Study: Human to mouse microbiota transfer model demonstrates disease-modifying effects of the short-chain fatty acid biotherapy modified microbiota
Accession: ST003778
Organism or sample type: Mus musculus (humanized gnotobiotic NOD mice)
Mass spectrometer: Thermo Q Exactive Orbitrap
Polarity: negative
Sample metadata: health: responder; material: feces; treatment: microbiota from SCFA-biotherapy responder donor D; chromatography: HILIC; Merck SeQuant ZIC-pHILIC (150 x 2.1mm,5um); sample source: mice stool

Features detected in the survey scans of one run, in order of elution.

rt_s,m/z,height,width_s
457,317.1391,2.4e6,7
457,264.1380,2.1e6,5
457,611.2552,2.0e6,4
457,297.1458,1.5e6,6
458,467.1935,3.1e6,7
458,272.1365,3.0e6,6
458,332.1223,2.6e6,9
458,504.3401,2.1e6,10
458,281.0665,2.1e6,11
458,194.5801,2.0e6,6
458,299.1497,1.9e6,6
458,409.1894,1.6e6,5
458,271.1292,1.5e6,8
458,137.0242,1.5e6,15
458,394.1138,1.3e6,10
458,233.0457,1.3e6,4
458,377.0872,1.2e6,5
459,347.1139,3.0e6,7
459,341.0869,2.9e6,14
459,301.0562,2.9e6,9
459,217.0717,2.7e6,9
459,210.0407,2.6e6,7
459,325.0918,2.6e6,8
459,318.0664,2.5e6,8
459,231.0510,2.5e6,12
459,201.0769,2.5e6,8
459,295.0822,2.3e6,10
459,250.1078,2.2e6,8
459,247.1188,2.1e6,11
459,375.1081,2.1e6,8
459,227.1394,2.1e6,13
459,290.1038,2.1e6,9
459,355.1023,2.0e6,9
459,336.1084,1.9e6,6
459,211.5680,1.8e6,8
459,275.1036,1.8e6,6
459,203.0833,1.8e6,12
459,353.0873,1.7e6,10
459,171.0662,1.6e6,10
459,293.0676,1.4e6,9
459,230.1032,1.4e6,12
459,350.1238,1.3e6,8
459,283.0823,1.1e6,12
460,334.0935,3.0e6,7
460,541.1709,2.9e6,8
460,151.0581,2.9e6,7
460,327.0994,2.8e6,5
460,139.0401,2.7e6,8
460,225.1129,2.6e6,10
460,279.1354,2.5e6,6
460,180.0665,2.5e6,5
460,240.0879,2.5e6,8
460,389.1637,2.4e6,8
460,201.1141,2.3e6,7
460,234.0771,2.3e6,8
460,197.0929,2.1e6,10
460,311.0771,2.1e6,8
460,411.2378,2.1e6,7
460,410.2291,2.1e6,7
460,215.0927,2.1e6,6
460,209.0457,2.0e6,10
460,159.0298,2.0e6,9
460,267.1341,2.0e6,5
460,289.1281,1.9e6,15
460,533.2617,1.9e6,6
460,246.0988,1.9e6,5
460,465.3213,1.9e6,7
460,365.2327,1.8e6,5
460,255.1236,1.8e6,7
460,154.0509,1.8e6,6
460,367.2487,1.8e6,6
460,471.2412,1.7e6,5
460,324.1570,1.7e6,12
460,380.1341,1.7e6,7
460,162.0230,1.7e6,9
460,571.1812,1.6e6,6
460,216.0777,1.6e6,8
460,164.1130,1.6e6,6
460,187.0975,1.5e6,7
460,383.2073,1.5e6,5
460,356.1822,1.5e6,11
460,341.1968,1.5e6,7
460,302.0879,1.5e6,7
460,211.0812,1.5e6,7
460,227.0929,1.4e6,6
460,352.1033,1.3e6,9
460,194.0458,1.3e6,10
460,283.0253,1.1e6,13
460,490.2388,1.1e6,9
461,265.1194,3.1e6,8
461,260.1138,3.1e6,8
461,345.0981,2.9e6,8
461,259.1300,2.9e6,6
461,254.1032,2.9e6,7
461,238.0720,2.8e6,8
461,220.0622,2.8e6,7
461,393.1940,2.8e6,8
461,511.1591,2.7e6,5
461,367.2121,2.7e6,10
461,124.0403,2.7e6,8
461,195.0859,2.7e6,9
461,324.1086,2.6e6,7
461,281.1394,2.6e6,5
461,364.1876,2.6e6,5
461,295.1298,2.5e6,7
461,389.1913,2.4e6,6
461,515.3005,2.4e6,6
461,167.0349,2.4e6,10
461,275.1307,2.4e6,8
461,202.0179,2.4e6,8
461,153.0557,2.3e6,9
461,256.0828,2.3e6,7
461,229.1444,2.3e6,7
461,540.2557,2.3e6,6
461,273.0984,2.2e6,6
461,466.2916,2.2e6,5
461,166.0509,2.2e6,5
461,305.0879,2.1e6,30
461,391.1764,2.1e6,7
461,380.1820,2.0e6,7
461,389.0520,2.0e6,6
461,389.1241,2.0e6,9
461,213.0407,2.0e6,11
461,366.1184,1.9e6,9
461,259.1187,1.9e6,7
461,200.0929,1.9e6,10
461,296.1137,1.9e6,8
461,393.1668,1.9e6,8
461,350.0883,1.8e6,6
461,255.0873,1.8e6,10
461,212.0923,1.7e6,6
461,172.0982,1.7e6,5
461,213.0874,1.7e6,11
461,301.1070,1.7e6,8
461,589.3021,1.7e6,8
461,363.1801,1.7e6,7
461,243.1599,1.7e6,10
461,199.0973,1.7e6,5
461,462.1879,1.6e6,4
461,229.1080,1.6e6,22
461,365.1349,1.6e6,5
461,280.0822,1.6e6,5
461,368.1335,1.6e6,7
461,197.0818,1.5e6,9
461,270.0837,1.5e6,7
461,292.0830,1.5e6,5
461,381.1912,1.5e6,11
461,173.0818,1.5e6,6
461,371.0972,1.5e6,11
461,165.0666,1.4e6,5
461,339.0720,1.4e6,8
461,280.1181,1.4e6,6
461,348.1094,1.3e6,9
461,206.0807,1.3e6,6
461,337.1397,1.2e6,6
461,279.0862,1.2e6,8
462,302.1716,3.0e6,7
462,235.1083,3.0e6,6
462,427.1297,3.0e6,6
462,357.2133,3.0e6,5
462,475.1295,2.9e6,5
462,349.2013,2.9e6,8
462,222.0771,2.9e6,14
462,198.0773,2.9e6,8
462,213.0768,2.8e6,8
462,303.0724,2.8e6,8
462,225.0404,2.6e6,11
462,128.0353,2.5e6,11
462,313.0929,2.5e6,10
462,170.0822,2.3e6,6
462,254.0666,2.3e6,5
462,217.1081,2.2e6,13
462,244.0827,2.2e6,10
462,337.0922,2.2e6,10
462,223.1086,2.2e6,6
462,228.0876,2.1e6,31
462,183.0774,2.0e6,6
462,209.0819,2.0e6,5
462,208.0615,2.0e6,12
462,245.1028,1.9e6,7
462,351.2177,1.9e6,8
462,401.2184,1.9e6,6
462,547.2761,1.9e6,7
462,155.0350,1.9e6,12
462,308.1135,1.9e6,9
462,119.0171,1.8e6,8
462,183.0299,1.7e6,12
462,236.0917,1.7e6,8
462,235.0820,1.7e6,11
462,183.0661,1.7e6,9
462,278.1033,1.7e6,8
462,187.0724,1.5e6,6
462,421.1596,1.5e6,9
462,152.0717,1.5e6,11
462,215.1294,1.4e6,10
462,322.0934,1.3e6,10
462,261.1343,1.3e6,5
462,170.0459,1.3e6,5
463,245.1144,2.9e6,8
463,261.1128,2.5e6,8
